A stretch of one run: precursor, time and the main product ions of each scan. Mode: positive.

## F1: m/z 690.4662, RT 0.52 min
mz & INTENSITY \\
95.0787 & 103 \\
97.0949 & 54 \\
109.0935 & 53 \\
111.1091 & 57 \\
123.1079 & 47 \\
135.1097 & 63 \\
137.1262 & 86 \\
210.0384 & 93 \\
219.1970 & 40 \\
237.2084 & 97 \\
239.2230 & 144 \\
280.2462 & 79 \\
282.2621 & 39 \\
311.2434 & 44 \\
313.2590 & 35 \\
549.4553 & 999 \\
550.4594 & 450 \\
551.4634 & 126 \\

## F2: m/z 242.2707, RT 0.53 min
mz & INTENSITY \\
84.0747 & 480 \\
88.0157 & 999 \\
95.0566 & 325 \\
109.0703 & 297 \\
110.0636 & 386 \\
120.0757 & 440 \\
123.0778 & 404 \\
125.0683 & 315 \\
127.0414 & 445 \\
134.0175 & 430 \\
134.0485 & 343 \\
134.0864 & 308 \\
164.0741 & 712 \\
175.1057 & 363 \\
177.0930 & 356 \\
181.0875 & 399 \\
195.1046 & 297 \\
196.0955 & 450 \\

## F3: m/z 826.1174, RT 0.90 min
mz & INTENSITY \\
146.0605 & 35 \\
188.0714 & 475 \\
189.0735 & 52 \\
205.0976 & 193 \\
622.0289 & 999 \\
623.0316 & 136 \\

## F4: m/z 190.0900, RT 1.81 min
mz & INTENSITY \\
96.0788 & 113 \\
107.0486 & 396 \\
110.9754 & 81 \\
113.9670 & 85 \\
115.0519 & 89 \\
117.0563 & 106 \\
120.0521 & 93 \\
128.0508 & 163 \\
129.0569 & 166 \\
130.0648 & 134 \\
131.0691 & 141 \\
144.0440 & 999 \\
145.0506 & 710 \\
145.0767 & 174 \\
146.0586 & 154 \\
149.1054 & 91 \\
156.0458 & 96 \\
160.0769 & 310 \\

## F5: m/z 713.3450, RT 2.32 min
mz & INTENSITY \\
155.0807 & 160 \\
183.1498 & 761 \\
211.1439 & 384 \\
212.1032 & 955 \\
235.0919 & 147 \\
281.1611 & 150 \\
309.1572 & 479 \\
325.1873 & 170 \\
339.1294 & 147 \\
357.1428 & 211 \\
394.2438 & 182 \\
405.2037 & 143 \\
422.2391 & 320 \\
456.2095 & 215 \\
502.2505 & 999 \\
503.2528 & 255 \\
616.2952 & 158 \\
713.3463 & 877 \\

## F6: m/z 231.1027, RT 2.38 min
mz & INTENSITY \\
103.0487 & 98 \\
118.0606 & 94 \\
125.0660 & 214 \\
129.0640 & 87 \\
130.0587 & 229 \\
142.0604 & 80 \\
143.0663 & 810 \\
144.0735 & 204 \\
146.0539 & 89 \\
154.0579 & 118 \\
156.0738 & 181 \\
157.0818 & 197 \\
158.0892 & 999 \\
159.0919 & 116 \\
167.0636 & 114 \\
168.0739 & 380 \\
181.0889 & 475 \\
183.0820 & 99 \\

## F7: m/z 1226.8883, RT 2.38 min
mz & INTENSITY \\
126.0481 & 117 \\
128.0645 & 158 \\
138.0495 & 169 \\
168.0591 & 102 \\
170.0738 & 609 \\
171.0782 & 79 \\
188.0837 & 999 \\
200.0460 & 86 \\
204.0773 & 169 \\
218.0569 & 261 \\
405.1314 & 149 \\
421.1261 & 265 \\
423.1393 & 132 \\
608.2001 & 441 \\
609.2043 & 154 \\
630.1818 & 248 \\
631.1871 & 83 \\
833.2537 & 135 \\

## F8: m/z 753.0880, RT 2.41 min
mz & INTENSITY \\
129.0939 & 57 \\
138.0468 & 53 \\
155.0739 & 41 \\
159.1011 & 45 \\
171.0664 & 46 \\
188.0800 & 40 \\
244.1159 & 52 \\
286.1225 & 50 \\
472.0374 & 61 \\
543.0721 & 94 \\
553.0569 & 71 \\
625.1091 & 47 \\
637.1066 & 61 \\
655.1177 & 295 \\
656.1200 & 94 \\
657.1172 & 52 \\
735.0808 & 61 \\
753.0869 & 999 \\

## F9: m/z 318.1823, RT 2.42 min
mz & INTENSITY \\
84.0751 & 45 \\
86.0909 & 54 \\
87.0495 & 46 \\
96.0730 & 54 \\
114.0840 & 342 \\
116.0641 & 91 \\
129.0934 & 53 \\
159.1028 & 999 \\
160.1056 & 109 \\
173.1183 & 68 \\

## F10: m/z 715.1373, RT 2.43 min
mz & INTENSITY \\
187.0976 & 42 \\
189.0753 & 67 \\
259.0948 & 170 \\
336.1192 & 44 \\
339.1089 & 51 \\
357.1175 & 165 \\
390.1258 & 107 \\
407.1519 & 83 \\
417.1357 & 133 \\
428.1856 & 102 \\
456.1782 & 171 \\
463.1360 & 42 \\
519.1969 & 999 \\
520.1995 & 294 \\
521.1971 & 148 \\
617.1667 & 901 \\
618.1702 & 265 \\
619.1665 & 141 \\

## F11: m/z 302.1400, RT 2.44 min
mz & INTENSITY \\
84.0740 & 592 \\
85.0784 & 205 \\
91.0469 & 160 \\
103.0456 & 188 \\
110.0637 & 232 \\
112.0776 & 339 \\
120.0728 & 504 \\
125.0609 & 219 \\
129.0933 & 999 \\
132.0655 & 202 \\
166.0725 & 157 \\
185.0797 & 233 \\
195.0790 & 504 \\
196.0439 & 300 \\
213.0736 & 237 \\
222.0595 & 192 \\
226.1381 & 213 \\
285.1014 & 203 \\

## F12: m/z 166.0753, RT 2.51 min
mz & INTENSITY \\
79.0482 & 96 \\
84.9544 & 178 \\
91.0489 & 135 \\
94.0562 & 138 \\
94.0706 & 96 \\
103.0468 & 999 \\
104.0516 & 129 \\
108.0301 & 94 \\
120.0394 & 115 \\
120.0719 & 952 \\
121.0720 & 117 \\
122.0475 & 118 \\
122.0787 & 126 \\
128.0442 & 88 \\
133.0650 & 111 \\
137.0952 & 116 \\
139.1147 & 153 \\
150.0410 & 141 \\

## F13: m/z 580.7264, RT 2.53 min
mz & INTENSITY \\
129.0933 & 96 \\
140.0607 & 152 \\
147.1029 & 76 \\
155.0695 & 103 \\
168.0529 & 97 \\
171.0646 & 76 \\
185.0796 & 174 \\
203.0881 & 999 \\
204.0904 & 126 \\
213.0725 & 256 \\
231.0811 & 767 \\
232.0840 & 99 \\
245.0585 & 97 \\
327.0957 & 137 \\
342.1033 & 181 \\
409.1516 & 102 \\
471.1367 & 152 \\
542.1694 & 77 \\

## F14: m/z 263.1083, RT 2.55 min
mz & INTENSITY \\
84.0706 & 163 \\
91.0425 & 89 \\
103.0407 & 374 \\
107.0481 & 55 \\
110.0587 & 136 \\
116.0569 & 62 \\
120.0670 & 999 \\
121.0695 & 103 \\
122.0547 & 55 \\
141.0033 & 85 \\
159.0135 & 73 \\
166.0717 & 51 \\
169.0429 & 55 \\
176.0599 & 57 \\
177.0262 & 51 \\
195.0309 & 55 \\
215.0934 & 64 \\
263.1118 & 59 \\

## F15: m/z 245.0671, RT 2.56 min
mz & INTENSITY \\
96.9979 & 187 \\
97.0268 & 118 \\
105.0574 & 198 \\
122.0813 & 95 \\
123.0116 & 256 \\
133.0728 & 74 \\
137.9834 & 80 \\
139.0412 & 211 \\
151.0660 & 73 \\
166.0495 & 189 \\
167.0327 & 142 \\
184.0592 & 194 \\
192.0245 & 105 \\
199.0689 & 294 \\
209.0508 & 142 \\
227.0583 & 999 \\
228.0611 & 156 \\
229.0542 & 81 \\

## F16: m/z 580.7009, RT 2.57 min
mz & INTENSITY \\
102.0425 & 215 \\
110.0566 & 172 \\
120.0687 & 160 \\
127.0709 & 166 \\
129.0868 & 477 \\
139.0674 & 188 \\
140.0547 & 164 \\
143.0668 & 160 \\
147.0957 & 247 \\
155.0646 & 245 \\
168.0455 & 179 \\
171.0573 & 221 \\
185.0710 & 247 \\
203.0783 & 999 \\
213.0608 & 361 \\
231.0700 & 759 \\
301.0352 & 251 \\
342.0871 & 232 \\

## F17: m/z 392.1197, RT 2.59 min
mz & INTENSITY \\
84.0311 & 103 \\
102.0370 & 187 \\
110.0538 & 162 \\
120.0611 & 838 \\
127.0644 & 132 \\
129.0813 & 265 \\
130.0285 & 116 \\
166.0590 & 268 \\
171.0500 & 113 \\
181.0690 & 999 \\
182.0727 & 135 \\
183.1184 & 130 \\
197.0705 & 103 \\
199.0762 & 170 \\
209.0598 & 505 \\
229.1181 & 98 \\
244.0917 & 97 \\
263.0971 & 460 \\

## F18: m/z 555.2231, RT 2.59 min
mz & INTENSITY \\
127.0661 & 695 \\
129.0824 & 479 \\
155.0567 & 959 \\
169.1074 & 718 \\
171.0490 & 999 \\
173.0657 & 286 \\
183.1204 & 399 \\
189.0579 & 446 \\
197.0968 & 545 \\
212.1063 & 302 \\
268.0881 & 283 \\
272.1172 & 832 \\
299.0773 & 301 \\
329.1301 & 339 \\
339.1509 & 574 \\
367.1380 & 449 \\
442.1598 & 859 \\
555.2247 & 609 \\

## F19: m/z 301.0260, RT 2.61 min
mz & INTENSITY \\
84.0666 & 279 \\
107.0295 & 380 \\
120.0626 & 406 \\
130.0435 & 561 \\
140.9996 & 308 \\
159.0658 & 280 \\
167.0327 & 576 \\
171.0617 & 393 \\
177.0163 & 308 \\
183.0310 & 508 \\
185.0417 & 351 \\
197.9856 & 344 \\
211.0521 & 601 \\
235.0516 & 323 \\
239.0458 & 338 \\
265.0565 & 300 \\
283.0653 & 999 \\
301.0248 & 553 \\

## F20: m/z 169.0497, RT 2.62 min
mz & INTENSITY \\
89.0227 & 27 \\
92.0336 & 15 \\
111.0731 & 19 \\
114.0239 & 18 \\
115.0357 & 356 \\
116.0383 & 66 \\
134.0612 & 24 \\
135.0693 & 20 \\
136.0838 & 20 \\
137.0850 & 27 \\
138.0226 & 17 \\
140.0266 & 18 \\
141.0353 & 41 \\
142.0414 & 97 \\
149.0850 & 20 \\
150.0322 & 15 \\
167.0367 & 19 \\
169.0501 & 999 \\

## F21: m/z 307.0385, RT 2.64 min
mz & INTENSITY \\
84.0667 & 184 \\
93.0189 & 304 \\
96.0521 & 201 \\
108.0268 & 239 \\
120.0259 & 519 \\
120.0620 & 229 \\
122.0509 & 173 \\
123.0591 & 838 \\
124.0677 & 999 \\
136.0184 & 256 \\
148.0258 & 193 \\
152.0478 & 308 \\
183.9782 & 275 \\
186.0054 & 689 \\
204.0125 & 549 \\
213.0793 & 406 \\
241.0713 & 834 \\
307.0389 & 613 \\

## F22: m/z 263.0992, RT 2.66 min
mz & INTENSITY \\
84.0677 & 90 \\
86.0465 & 100 \\
91.0411 & 99 \\
103.0383 & 85 \\
107.0324 & 320 \\
111.0381 & 68 \\
116.0528 & 99 \\
119.0329 & 68 \\
120.0626 & 999 \\
121.0657 & 149 \\
129.0862 & 70 \\
136.0549 & 253 \\
137.0589 & 71 \\
139.0284 & 94 \\
157.0768 & 85 \\
169.0341 & 75 \\
170.0427 & 236 \\
190.0958 & 111 \\

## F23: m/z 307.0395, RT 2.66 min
mz & INTENSITY \\
96.0533 & 389 \\
108.0296 & 345 \\
120.0265 & 774 \\
120.0616 & 272 \\
123.0601 & 722 \\
124.0680 & 999 \\
124.9870 & 593 \\
129.0822 & 549 \\
136.0193 & 428 \\
141.0795 & 272 \\
183.9787 & 368 \\
186.0037 & 447 \\
204.0121 & 510 \\
213.0788 & 397 \\
227.0800 & 256 \\
241.0710 & 710 \\
247.0048 & 280 \\
307.0396 & 358 \\

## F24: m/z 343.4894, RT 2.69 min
mz & INTENSITY \\
84.0698 & 352 \\
86.0859 & 495 \\
98.0111 & 398 \\
110.0591 & 355 \\
115.0735 & 455 \\
120.0679 & 379 \\
129.0874 & 999 \\
141.0870 & 334 \\
143.0290 & 496 \\
147.0956 & 327 \\
156.0850 & 369 \\
157.0835 & 311 \\
167.0285 & 289 \\
185.0347 & 471 \\
185.0733 & 297 \\
185.1438 & 367 \\
201.1006 & 759 \\
227.0895 & 560 \\

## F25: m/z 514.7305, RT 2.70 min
mz & INTENSITY \\
86.0503 & 224 \\
86.0864 & 486 \\
110.0582 & 242 \\
112.0745 & 328 \\
115.0729 & 291 \\
120.0662 & 364 \\
127.0718 & 390 \\
129.0874 & 999 \\
143.0635 & 299 \\
155.0631 & 394 \\
171.0575 & 441 \\
185.0338 & 362 \\
197.1044 & 269 \\
203.0443 & 448 \\
226.0928 & 278 \\
231.0345 & 672 \\
244.1017 & 230 \\
344.1070 & 328 \\

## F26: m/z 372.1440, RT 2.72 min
mz & INTENSITY \\
84.0365 & 788 \\
84.0719 & 547 \\
86.0893 & 274 \\
102.0456 & 684 \\
110.0601 & 327 \\
120.0686 & 608 \\
129.0556 & 472 \\
129.0910 & 607 \\
132.0904 & 951 \\
147.0983 & 266 \\
167.0670 & 999 \\
168.0681 & 231 \\
195.0600 & 682 \\
197.1114 & 779 \\
199.0951 & 223 \\
213.0709 & 433 \\
226.1339 & 236 \\
243.1126 & 764 \\

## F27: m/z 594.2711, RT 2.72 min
mz & INTENSITY \\
86.0877 & 112 \\
120.0692 & 134 \\
127.0753 & 200 \\
129.0900 & 176 \\
155.0683 & 999 \\
171.0609 & 130 \\
183.1328 & 704 \\
189.0696 & 206 \\
213.0687 & 105 \\
226.0991 & 128 \\
230.0936 & 913 \\
240.1502 & 197 \\
252.1122 & 545 \\
337.1945 & 979 \\
338.1959 & 218 \\
365.1857 & 516 \\
366.1892 & 113 \\
594.2711 & 435 \\

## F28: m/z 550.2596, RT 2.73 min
mz & INTENSITY \\
86.0889 & 282 \\
110.0609 & 294 \\
115.0745 & 306 \\
127.0753 & 373 \\
129.0910 & 732 \\
136.0630 & 364 \\
141.0527 & 295 \\
143.0682 & 437 \\
155.0682 & 375 \\
159.0638 & 389 \\
171.0612 & 609 \\
187.0552 & 747 \\
201.1068 & 291 \\
226.1002 & 279 \\
229.0982 & 216 \\
242.0937 & 209 \\
277.1278 & 213 \\
302.0709 & 999 \\

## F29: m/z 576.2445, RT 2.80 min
mz & INTENSITY \\
86.0882 & 240 \\
120.0704 & 248 \\
127.0751 & 269 \\
129.0918 & 999 \\
136.0542 & 240 \\
141.0528 & 245 \\
143.0691 & 269 \\
155.0684 & 244 \\
159.0637 & 261 \\
169.0850 & 237 \\
169.1188 & 278 \\
171.0632 & 633 \\
187.0574 & 249 \\
189.0742 & 247 \\
200.1219 & 241 \\
202.0648 & 233 \\
226.1001 & 248 \\
242.0938 & 430 \\

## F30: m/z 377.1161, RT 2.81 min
mz & INTENSITY \\
172.0741 & 269 \\
173.0765 & 38 \\
198.0514 & 70 \\
200.0676 & 55 \\
216.0603 & 119 \\
243.0696 & 999 \\
244.0713 & 142 \\
359.1062 & 34 \\
377.1156 & 232 \\

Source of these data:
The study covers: Staphylococcus aureus, Staphylococcus haemolyticus, Acinetobacter pittii, Pantoea conspicua
MS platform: maXis
Extract: 50% methanol
Material: bacterial isolate extract
Method: C18 reversed phase, positive mode, maXis Impact
Dataset: Metabolome vs Metagenome Project
Keywords: Bacteria, ISS
Repository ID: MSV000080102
